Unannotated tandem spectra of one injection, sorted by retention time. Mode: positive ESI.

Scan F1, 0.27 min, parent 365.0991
         m/z    intensity
     97.0277            4
    185.0388           12
    203.0507           62
    365.1031          100

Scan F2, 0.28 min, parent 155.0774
         m/z    intensity
     68.0489           12
     95.0586           38
    109.0746          100
    110.0809           17
    118.9192            5
    155.0796            7

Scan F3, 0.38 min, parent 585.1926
         m/z    intensity
    220.0562            2
    243.0854            2
    292.0775            2
    301.0829            6
    405.1351           12
    406.1422            2
    423.1450            3
    585.1996          100

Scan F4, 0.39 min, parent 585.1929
         m/z    intensity
    220.0577            4
    243.0827            4
    301.0829            3
    405.1351           17
    406.1411            4
    423.1451            5
    424.1486            1
    567.1842            2
    585.1993          100

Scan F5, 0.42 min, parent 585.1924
         m/z    intensity
    243.0800            4
    405.1353           11
    406.1412            5
    423.1454            8
    424.1447            4
    585.1997          100

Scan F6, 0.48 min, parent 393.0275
         m/z    intensity
    110.9735           10
    128.9839            6
    138.9686           17
    156.9787          100
    157.9820            4
    174.9892           92
    193.0001           49
    211.0098            6
    275.0063           15
    293.0139            6

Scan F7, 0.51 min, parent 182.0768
         m/z    intensity
     77.0372           15
     91.0529          100
     92.0559            6
     95.0481           29
    105.0437           11
    107.0480           40
    119.0470           24
    123.0423           11
    136.0739            9

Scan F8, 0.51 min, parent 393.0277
         m/z    intensity
    110.9736            7
    138.9687           14
    156.9790          100
    157.9843            5
    174.9899          100
    193.0002           61
    256.9926            5
    275.0049           13

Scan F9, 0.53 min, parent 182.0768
         m/z    intensity
     65.0381            7
     77.0378           21
     91.0527          100
     92.0564            7
     95.0479           29
    105.0433           12
    107.0477           33
    119.0475           18
    123.0425            7
    136.0735           10

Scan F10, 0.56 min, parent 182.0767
         m/z    intensity
     65.0377            7
     77.0374           22
     91.0530          100
     95.0480           27
    105.0435            9
    107.0471           26
    119.0479           16
    123.0439            5
    136.0741            7

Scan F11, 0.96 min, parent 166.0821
         m/z    intensity
     77.0379           36
     79.0535            9
     84.9585            6
     91.0532           22
     93.0686            5
     95.0478           20
    103.0525          100
    104.0558            5
    105.0432           17
    120.0788           33

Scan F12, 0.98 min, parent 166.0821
         m/z    intensity
     77.0380           39
     79.0530            7
     91.0532           18
     95.0478           11
    103.0528          100
    104.0557            7
    105.0434           19
    120.0790           35

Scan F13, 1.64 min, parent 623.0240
         m/z    intensity
    289.9410            5
    331.9531           10
    351.9568            4
    393.9674           18
    413.9756           10
    415.9743           14
    455.9859           17
    457.9793            4
    475.9934           16
    477.9884           37
    540.0050           87
    541.0082           11
    558.0208           23
    623.0297          100

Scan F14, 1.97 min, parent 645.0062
         m/z    intensity
    481.1908            7
    643.2432          100
    645.0116            5

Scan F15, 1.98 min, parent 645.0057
         m/z    intensity
    481.1828            5
    643.2436          100
    645.0123            8

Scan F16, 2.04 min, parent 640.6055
         m/z    intensity
     97.0264           16
    143.0678           18
    203.0878           21
    330.1054          100
    331.1081           23
    481.1978           34
    622.0370           27

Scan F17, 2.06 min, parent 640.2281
         m/z    intensity
    115.0354            7
    143.0671           13
    321.0847            6
    330.1066          100
    331.1110            8

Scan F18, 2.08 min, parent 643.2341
         m/z    intensity
    270.0863            2
    321.1034            1
    330.0704            1
    330.1052            8
    363.1201            1
    481.1898            2
    515.3152            1
    539.1613            1
    583.2228            1
    602.0113            1
    625.2358            2
    640.2328            2
    643.2413          100

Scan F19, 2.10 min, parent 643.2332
         m/z    intensity
    220.0619            2
    321.1053            2
    330.1093            4
    331.1066            2
    423.1447            2
    481.1956            2
    525.1979            2
    583.2212            1
    625.2316            2
    643.2425          100

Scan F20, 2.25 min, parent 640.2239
         m/z    intensity
    143.0702           11
    221.0962            8
    300.0924            7
    321.1014            8
    330.1046          100
    331.1053            8
    539.1628            7
    640.2274            4

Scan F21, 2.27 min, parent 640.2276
         m/z    intensity
    143.0674           12
    203.0883           15
    291.2070            8
    304.1135            8
    330.1037          100
    331.1041           18
    539.1541            7
    622.0240            9

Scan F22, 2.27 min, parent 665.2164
         m/z    intensity
     97.0287            4
    265.0675           11
    297.0424            4
    465.1494            4
    540.0051            4
    622.0261          100
    623.0334           15

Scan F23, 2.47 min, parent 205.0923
         m/z    intensity
     91.0530           33
    115.0525           55
    116.0552            8
    117.0557           39
    118.0634          100
    119.0670            8
    127.0537            5
    130.0631           25
    132.0793           27
    142.0633           38
    143.0714           56
    144.0785           17
    146.0584           25
    155.0568            8
    159.0885            7
    170.0567            5

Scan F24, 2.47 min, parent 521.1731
         m/z    intensity
     97.0244           11
    143.0668           16
    249.0732           11
    258.0800           12
    283.0717           12
    292.0796           10
    301.0857           37
    319.0694           11
    321.1007          100
    322.1018           16
    323.0993           11
    330.1042           43
    341.1152           10
    379.0876           12
    411.1254           33
    431.1455           30
    440.1564           26
    443.5153           10
    481.1185           17

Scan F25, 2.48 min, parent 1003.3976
         m/z    intensity
     97.0263            8
    117.0519            5
    143.0686           88
    144.0712            5
    163.0582            4
    173.0751            4
    185.0783            4
    203.0897           42
    204.0913            9
    221.0997          100
    222.1035            8
    223.1096            6
    279.1407           31
    280.1495            5
    383.1537           17
    441.1929           10

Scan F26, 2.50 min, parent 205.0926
         m/z    intensity
     91.0531           33
    115.0524           45
    116.0551           10
    117.0566           39
    118.0632          100
    119.0658            6
    130.0630           25
    131.0690            4
    132.0780           24
    142.0633           25
    143.0708           50
    144.0780           18
    146.0575           25
    159.0910            7
    170.0563            7

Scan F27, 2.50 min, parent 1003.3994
         m/z    intensity
     97.0255            7
    113.0569            7
    143.0694           62
    144.0750            6
    145.0481            5
    185.0779           16
    203.0900           42
    221.1005          100
    222.1035           14
    279.1425           15
    325.1127            4
    383.1529           18
    441.1968            4

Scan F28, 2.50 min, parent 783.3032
         m/z    intensity
     85.0276            6
     86.0307            5
     87.0414           10
     97.0274           30
    111.0439           25
    127.0387            7
    143.0679           42
    145.0466           15
    163.0568            6
    173.0802            6
    185.0798           26
    203.0899          100
    204.0925           13
    221.1008           80
    222.1017           14
    321.1002            7
    329.1270            5
    383.1573           12
    384.1563            7
    605.1488            5
    683.2535            8

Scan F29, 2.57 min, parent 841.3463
         m/z    intensity
     85.0271           18
     97.0266           14
    113.0598           19
    143.0680          100
    144.0706           15
    145.0472            5
    156.0687            6
    185.0792           33
    186.0789            5
    203.0910           53
    204.0964            7
    213.1112            8
    221.1000           29
    243.1237            5
    279.1435           15
    617.4307            5
    622.0427            4

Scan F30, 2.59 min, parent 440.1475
         m/z    intensity
     85.0279           10
    109.0276            6
    127.0378           14
    130.0269            7
    136.0597            6
    143.0671            9
    155.0661            6
    202.0454            8
    217.0349            6
    220.0567           12
    229.0634           10
    240.0733           47
    249.0791           37
    258.0863           10
    269.0936            9
    277.0583            6
    278.1057            6
    291.0932            6
    300.0947           16
    301.0841            9
    312.0966            8
    321.0997           19
    330.1057          100
    331.1085            7
    337.0769           11
    350.1215           40
    359.1248           32
    410.1385            8

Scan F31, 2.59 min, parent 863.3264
         m/z    intensity
     97.0263           41
    163.0589           41
    205.0878           39
    221.1018           55
    243.0821           69
    440.1557          100

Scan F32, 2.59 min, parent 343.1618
         m/z    intensity
     70.9942            5
    118.0638            6
    119.0663            7
    120.0780            5
    135.0271            8
    139.0188           31
    141.0153            4
    146.0585           35
    147.0659           82
    148.0700           12
    150.0906           15
    152.0503          100
    153.0556            9
    180.0461           88
    181.0483            6
    182.0606           47
    184.0536            4
    188.0482            4
    206.0596           13
    223.0880            4
    269.0936           54
    270.0971            9

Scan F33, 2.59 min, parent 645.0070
         m/z    intensity
    373.1728          100
    374.1728           25
    470.0786           13
    561.6496           21
    625.1980           12
    643.2369           57
    645.0104           70

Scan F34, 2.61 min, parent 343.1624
         m/z    intensity
     70.9958            5
     81.0557            6
    118.0621           17
    119.0691            5
    135.0236            8
    139.0198           39
    146.0575           38
    147.0655           87
    148.0695            9
    149.0843            7
    150.0895            8
    152.0504          100
    153.0522           12
    162.0342            5
    165.0348            4
    180.0456           85
    181.0476            9
    182.0619           50
    206.0594           13
    208.1005            4
    269.0924           34
    270.0940            8

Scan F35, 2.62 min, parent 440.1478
         m/z    intensity
    112.0479            5
    143.0665           11
    183.1440            6
    185.0776            5
    190.0487           12
    220.0561           10
    229.0615            7
    240.0730           28
    249.0824           24
    250.0795            7
    258.0815            6
    259.0454            6
    269.0934           13
    270.0847            7
    277.0539            6
    300.0931            7
    321.1012           30
    322.1038            7
    329.1161            6
    330.1048          100
    331.1097           10
    350.1226           48
    359.1254           22
    431.1453            5
    431.6523            5
    440.1517           45

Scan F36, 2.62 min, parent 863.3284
         m/z    intensity
    143.0671            4
    203.0894            2
    221.0977            3
    366.1426            3
    440.1497            7
    440.6556            5
    509.1472            3
    767.1698            3
    806.5339            3
    863.3361          100

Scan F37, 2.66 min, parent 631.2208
         m/z    intensity
    351.1215            7
    431.1431           13
    440.6527            7
    483.8094            5
    521.6753            7
    541.2074            9
    587.3023            6
    601.7096            6
    622.2284            6
    631.2301          100

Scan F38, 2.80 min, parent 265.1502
         m/z    intensity
     77.0391            5
     82.0627            7
     93.0684           10
    103.0526           28
    120.0784          100
    121.0811            7
    137.9633            6
    149.0255            5
    150.0494            5
    191.1143            5
    191.9965            6
    198.0294            5
    235.0782            5
    255.9852            9

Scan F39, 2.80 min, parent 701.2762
         m/z    intensity
     84.0811            5
    143.0781            6
    546.7286            6
    644.0060           20
    701.2842          100

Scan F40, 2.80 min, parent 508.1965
         m/z    intensity
     86.0591           14
    120.0787           44
    121.0820            7
    145.0660            7
    173.0608            6
    189.0841          100
    190.0884            5
    250.0741            5
    293.1343            6

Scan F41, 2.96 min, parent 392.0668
         m/z    intensity
     70.0651            4
    171.0222            5
    198.0321            5
    210.0768            5
    226.0298           62
    227.0332            9
    237.0957           10
    243.0551            7
    269.0717           37
    270.0758            9
    295.0892           14
    312.1141          100
    313.1199           15
    314.1135            7

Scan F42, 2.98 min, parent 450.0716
         m/z    intensity
     86.0965            4
    107.0854            6
    141.0655            5
    226.0297           36
    227.0328           11
    236.0951            4
    237.1025            9
    269.0741           66
    270.0792           16
    295.0912           18
    370.1207          100
    371.1222           14
    372.1151            7
    401.6702            4
    450.0734           12

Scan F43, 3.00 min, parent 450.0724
         m/z    intensity
     84.0829            8
    226.0296           45
    227.0179            4
    227.0346            6
    236.0971           11
    237.0997           15
    255.0999            4
    263.1169            5
    269.0736          100
    270.0726           12
    271.0675            6
    295.0870           12
    370.1217           69
    371.1240           12
    372.1182            9
    450.0775            7

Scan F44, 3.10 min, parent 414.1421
         m/z    intensity
    172.0936            5
    226.0308           32
    227.0312            6
    236.0928            8
    237.0999           24
    263.1126            4
    269.0723          100
    270.0752           21
    271.0704            6
    295.0887           22
    296.0932            8
    414.1402           11

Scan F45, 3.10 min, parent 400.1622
         m/z    intensity
    114.0911            9
    130.9981            6
    132.1026            7
    162.0989            5
    208.0987           16
    226.0299           29
    236.0926            9
    237.1004           25
    263.1260            6
    269.0726          100
    270.0729           17
    295.0896           17
    296.0922            7
    340.9194            5
    352.1829            7

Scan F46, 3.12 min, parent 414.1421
         m/z    intensity
    172.0945            7
    208.0987           10
    226.0302           32
    227.0330            4
    236.0950           17
    237.0991           23
    262.1057            6
    263.1147            9
    269.0717          100
    270.0759           11
    295.0868           30
    296.0907            6
    414.1435            7

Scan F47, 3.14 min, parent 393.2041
         m/z    intensity
     83.0593            8
    136.0735            6
    216.0874           17
    240.0829            9
    241.0874           10
    273.8485            5
    348.0583            5
    393.2041          100

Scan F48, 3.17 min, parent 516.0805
         m/z    intensity
     86.0949            6
    269.0738           12
    295.0870           11
    338.1294            9
    390.1828            4
    436.1287          100
    437.1348           16
    438.1354            7

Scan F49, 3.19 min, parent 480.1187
         m/z    intensity
     98.9753            5
    182.9946            9
    201.0030            7
    219.0139            5
    226.0303            6
    236.0914            5
    237.0266            4
    237.0989            7
    269.0727          100
    270.0760           18
    290.9927            6
    295.0890           25
    296.0924            5
    349.0314            9
    400.1689           16
    401.1722            6
    477.2314            6
    478.2356            5
    480.1253            4

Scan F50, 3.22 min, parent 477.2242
         m/z    intensity
     98.9758            1
    110.9696            1
    124.9898            1
    136.9902            2
    158.1156            2
    177.1004            1
    182.9954            4
    184.0006            1
    185.9995            1
    201.0023            4
    210.9717            1
    224.9804            1
    236.9830            2
    238.9835            1
    269.0715           13
    270.0827            1
    287.7462            1
    295.0880            3
    349.0281            2
    400.1693            2
    421.0012            1
    477.2294          100

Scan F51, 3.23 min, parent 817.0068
         m/z    intensity
    203.0108            6
    204.0840            6
    223.0121           12
    326.9794            6
    419.0020           96
    420.0043           11
    421.0000          100
    422.0045           16
    422.9993           12
    424.0017            6
    624.6946            5
    737.2962            5

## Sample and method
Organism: Homo sapiens
Acquired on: maXis
Preparation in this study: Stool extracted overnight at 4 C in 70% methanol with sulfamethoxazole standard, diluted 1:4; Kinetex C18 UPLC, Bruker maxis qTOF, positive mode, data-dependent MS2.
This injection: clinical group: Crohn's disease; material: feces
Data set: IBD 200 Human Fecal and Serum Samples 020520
